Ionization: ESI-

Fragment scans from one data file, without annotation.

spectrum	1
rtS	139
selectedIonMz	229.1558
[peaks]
229.156 [100]

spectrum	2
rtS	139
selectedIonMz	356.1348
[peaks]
202.088 [46]
246.114 [18]
356.136 [100]

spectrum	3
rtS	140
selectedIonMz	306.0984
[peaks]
244.098 [100]

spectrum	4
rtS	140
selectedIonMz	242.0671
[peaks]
242.067 [100]

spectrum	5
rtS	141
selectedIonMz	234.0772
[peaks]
234.077 [100]

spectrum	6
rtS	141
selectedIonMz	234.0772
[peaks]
234.077 [100]

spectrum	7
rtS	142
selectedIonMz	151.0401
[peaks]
89.024 [24]
151.040 [100]

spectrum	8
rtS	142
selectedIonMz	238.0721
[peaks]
102.056 [19]
109.030 [94]
238.072 [100]

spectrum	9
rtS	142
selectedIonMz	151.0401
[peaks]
151.040 [100]

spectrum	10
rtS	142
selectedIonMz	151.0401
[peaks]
151.040 [100]
151.061 [33]

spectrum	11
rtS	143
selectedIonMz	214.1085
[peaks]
214.108 [100]

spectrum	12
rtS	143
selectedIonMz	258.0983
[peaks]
258.098 [100]

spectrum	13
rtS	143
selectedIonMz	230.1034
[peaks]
230.104 [100]

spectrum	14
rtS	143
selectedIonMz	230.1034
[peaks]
230.103 [100]

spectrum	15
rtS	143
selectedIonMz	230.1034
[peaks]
184.098 [29]
202.079 [19]
230.103 [100]

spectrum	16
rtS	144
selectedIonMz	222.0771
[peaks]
222.077 [100]

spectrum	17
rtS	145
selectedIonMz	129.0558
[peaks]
85.029 [3]
129.056 [100]

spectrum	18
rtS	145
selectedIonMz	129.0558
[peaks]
85.029 [11]
129.056 [100]

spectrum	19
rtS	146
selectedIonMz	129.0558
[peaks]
85.030 [5]
129.056 [100]

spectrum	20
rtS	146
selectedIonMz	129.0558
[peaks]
85.030 [9]
129.056 [100]

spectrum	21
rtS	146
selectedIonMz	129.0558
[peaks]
85.029 [19]
129.056 [100]

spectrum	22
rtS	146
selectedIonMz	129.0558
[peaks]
85.029 [22]
129.056 [100]

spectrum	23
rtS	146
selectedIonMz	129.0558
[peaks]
129.056 [100]

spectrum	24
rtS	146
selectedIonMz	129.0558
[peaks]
85.030 [30]
129.056 [100]

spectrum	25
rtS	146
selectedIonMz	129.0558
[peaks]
85.030 [12]
129.056 [100]

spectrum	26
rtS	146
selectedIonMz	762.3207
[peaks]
109.030 [3]
202.079 [6]
244.082 [9]
280.167 [10]
301.104 [8]
306.146 [12]
345.130 [63]
416.183 [100]
417.186 [5]
762.325 [3]

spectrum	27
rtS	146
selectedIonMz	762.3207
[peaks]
109.030 [3]
202.079 [5]
244.083 [8]
280.167 [9]
301.104 [8]
306.146 [11]
345.130 [62]
416.183 [100]
417.186 [5]
762.321 [4]

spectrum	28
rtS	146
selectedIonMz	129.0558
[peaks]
85.030 [3]
129.056 [100]

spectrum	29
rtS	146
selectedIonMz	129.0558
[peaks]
85.030 [3]
129.056 [100]

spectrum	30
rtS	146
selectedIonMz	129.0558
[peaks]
129.020 [11]
129.056 [100]

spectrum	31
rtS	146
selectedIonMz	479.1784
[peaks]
416.183 [100]
417.186 [25]
418.189 [4]
479.178 [20]

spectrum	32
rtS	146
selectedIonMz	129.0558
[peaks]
85.030 [11]
129.056 [100]

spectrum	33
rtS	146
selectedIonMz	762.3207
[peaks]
416.183 [100]
417.186 [22]
418.188 [2]
479.179 [19]
480.182 [4]
762.321 [38]

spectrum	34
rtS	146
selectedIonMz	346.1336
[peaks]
345.130 [100]
346.134 [16]

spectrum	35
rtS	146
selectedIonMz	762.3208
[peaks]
109.030 [4]
244.083 [9]
257.114 [3]
280.167 [11]
301.104 [9]
306.146 [13]
345.130 [63]
416.183 [100]
417.186 [5]
762.323 [4]

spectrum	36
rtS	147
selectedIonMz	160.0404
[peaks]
159.033 [8]
160.040 [100]

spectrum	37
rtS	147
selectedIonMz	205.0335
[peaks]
204.030 [100]
205.034 [11]

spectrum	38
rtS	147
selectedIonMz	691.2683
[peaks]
244.083 [11]
257.114 [3]
301.104 [10]
345.130 [100]

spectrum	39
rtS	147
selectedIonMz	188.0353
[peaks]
144.046 [100]
188.035 [41]

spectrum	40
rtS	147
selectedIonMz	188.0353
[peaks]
144.046 [100]
188.035 [34]

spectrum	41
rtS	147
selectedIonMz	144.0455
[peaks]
100.040 [6]
144.046 [100]

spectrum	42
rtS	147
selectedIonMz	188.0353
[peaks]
144.046 [100]
188.035 [34]

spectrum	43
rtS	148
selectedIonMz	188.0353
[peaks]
144.046 [100]
188.035 [37]

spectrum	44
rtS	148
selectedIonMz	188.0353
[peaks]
144.046 [100]
188.035 [39]

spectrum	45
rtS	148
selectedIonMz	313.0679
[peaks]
313.068 [100]

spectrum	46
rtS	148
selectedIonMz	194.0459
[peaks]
190.051 [3]
194.046 [100]

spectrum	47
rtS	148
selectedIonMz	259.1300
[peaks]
259.130 [100]

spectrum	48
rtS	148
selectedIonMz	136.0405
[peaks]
93.035 [6]
136.040 [100]

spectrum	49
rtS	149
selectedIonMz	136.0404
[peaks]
94.030 [2]
136.041 [100]

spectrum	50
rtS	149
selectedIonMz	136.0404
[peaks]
94.030 [2]
136.041 [100]

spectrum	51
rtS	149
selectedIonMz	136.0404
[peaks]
136.041 [100]

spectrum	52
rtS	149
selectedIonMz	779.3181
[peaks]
130.062 [2]
202.079 [5]
506.249 [2]
626.290 [5]
656.303 [3]
686.312 [17]
698.312 [6]
716.323 [100]
717.325 [7]
779.319 [40]

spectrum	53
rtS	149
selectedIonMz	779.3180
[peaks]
202.079 [4]
506.248 [2]
566.270 [2]
626.291 [6]
656.300 [3]
686.312 [18]
698.311 [7]
716.322 [100]
717.323 [7]
779.318 [37]

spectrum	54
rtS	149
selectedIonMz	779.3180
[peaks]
686.312 [18]
716.323 [100]
779.320 [44]

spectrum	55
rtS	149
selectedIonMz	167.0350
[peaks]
123.045 [54]
167.035 [100]

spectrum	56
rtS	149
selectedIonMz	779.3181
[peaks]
202.079 [2]
506.248 [3]
566.270 [2]
626.291 [5]
656.302 [3]
686.312 [18]
698.312 [7]
716.323 [100]
717.325 [7]
779.318 [40]

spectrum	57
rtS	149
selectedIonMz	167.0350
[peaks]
167.035 [100]

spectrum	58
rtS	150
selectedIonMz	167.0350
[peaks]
123.045 [56]
167.035 [100]

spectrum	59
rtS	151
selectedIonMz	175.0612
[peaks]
175.061 [100]

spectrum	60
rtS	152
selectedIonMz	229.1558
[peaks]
229.156 [100]

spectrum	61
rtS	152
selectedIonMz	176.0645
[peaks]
175.061 [100]
176.064 [8]

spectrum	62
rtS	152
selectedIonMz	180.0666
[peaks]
180.067 [100]

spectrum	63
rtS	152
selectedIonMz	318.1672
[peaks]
318.167 [100]

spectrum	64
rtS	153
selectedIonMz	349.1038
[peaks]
349.104 [100]

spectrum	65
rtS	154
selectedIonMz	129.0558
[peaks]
129.056 [100]

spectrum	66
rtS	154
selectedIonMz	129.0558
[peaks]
85.029 [4]
129.056 [100]

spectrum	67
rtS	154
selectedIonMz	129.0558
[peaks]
85.029 [8]
129.056 [100]

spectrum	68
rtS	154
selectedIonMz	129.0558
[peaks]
85.029 [12]
129.056 [100]

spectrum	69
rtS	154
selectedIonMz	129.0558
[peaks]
85.029 [15]
129.056 [100]

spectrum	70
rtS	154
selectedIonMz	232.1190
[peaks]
232.119 [100]

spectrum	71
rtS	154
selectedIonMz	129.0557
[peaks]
85.030 [4]
129.056 [100]

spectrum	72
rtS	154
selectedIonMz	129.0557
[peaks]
85.029 [4]
129.056 [100]

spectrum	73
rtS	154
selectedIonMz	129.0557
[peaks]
85.030 [11]
129.056 [100]

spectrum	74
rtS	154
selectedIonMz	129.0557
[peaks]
85.030 [20]
129.056 [100]

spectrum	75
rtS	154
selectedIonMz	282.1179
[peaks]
281.114 [100]
282.118 [14]

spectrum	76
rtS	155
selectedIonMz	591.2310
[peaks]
591.231 [100]

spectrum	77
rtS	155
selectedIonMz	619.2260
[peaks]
177.067 [29]
202.079 [6]
203.082 [21]
221.057 [6]
265.083 [53]
309.109 [100]
310.113 [3]

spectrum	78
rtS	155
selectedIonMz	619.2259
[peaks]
177.067 [31]
202.079 [7]
203.082 [21]
221.057 [8]
265.083 [58]
309.109 [100]
310.113 [3]

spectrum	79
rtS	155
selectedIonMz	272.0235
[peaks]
272.023 [100]

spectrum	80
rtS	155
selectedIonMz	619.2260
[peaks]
177.067 [32]
202.079 [7]
203.083 [22]
221.057 [8]
265.083 [57]
309.109 [100]
310.113 [3]

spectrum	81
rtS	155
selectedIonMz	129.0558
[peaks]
85.030 [6]
129.056 [100]

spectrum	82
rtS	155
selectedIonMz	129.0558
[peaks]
85.029 [16]
129.056 [100]

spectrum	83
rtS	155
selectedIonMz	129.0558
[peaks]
85.029 [27]
129.056 [100]

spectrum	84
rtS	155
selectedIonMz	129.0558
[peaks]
85.030 [49]
129.056 [100]

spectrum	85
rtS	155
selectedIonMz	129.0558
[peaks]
85.029 [57]
129.056 [100]

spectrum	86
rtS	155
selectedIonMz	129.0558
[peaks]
85.029 [77]
129.056 [100]

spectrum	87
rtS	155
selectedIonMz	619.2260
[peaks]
177.067 [32]
202.079 [6]
203.083 [23]
221.057 [7]
265.083 [56]
309.109 [100]
310.113 [3]

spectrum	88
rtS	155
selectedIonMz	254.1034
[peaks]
254.103 [100]

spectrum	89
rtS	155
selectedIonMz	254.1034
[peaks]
210.077 [100]

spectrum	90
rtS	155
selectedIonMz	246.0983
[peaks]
242.103 [13]
246.098 [100]

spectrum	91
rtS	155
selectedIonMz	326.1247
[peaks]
326.125 [100]

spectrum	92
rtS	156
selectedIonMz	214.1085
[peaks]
214.108 [100]

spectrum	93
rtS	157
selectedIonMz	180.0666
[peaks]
180.067 [100]

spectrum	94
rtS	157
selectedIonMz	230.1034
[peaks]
129.056 [80]
230.104 [100]

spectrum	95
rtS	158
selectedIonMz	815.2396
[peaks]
813.244 [7]
815.240 [100]

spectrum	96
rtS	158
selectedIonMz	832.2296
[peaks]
202.079 [30]
832.229 [100]

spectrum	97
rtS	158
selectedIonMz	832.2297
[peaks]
202.079 [20]
832.228 [100]

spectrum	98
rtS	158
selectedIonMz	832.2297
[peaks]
813.244 [6]
814.247 [3]
815.240 [100]
816.242 [40]
817.244 [10]
818.247 [2]
830.234 [4]
832.230 [60]

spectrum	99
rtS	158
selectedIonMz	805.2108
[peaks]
803.217 [8]
805.211 [100]

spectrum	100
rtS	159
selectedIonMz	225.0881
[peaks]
225.088 [100]
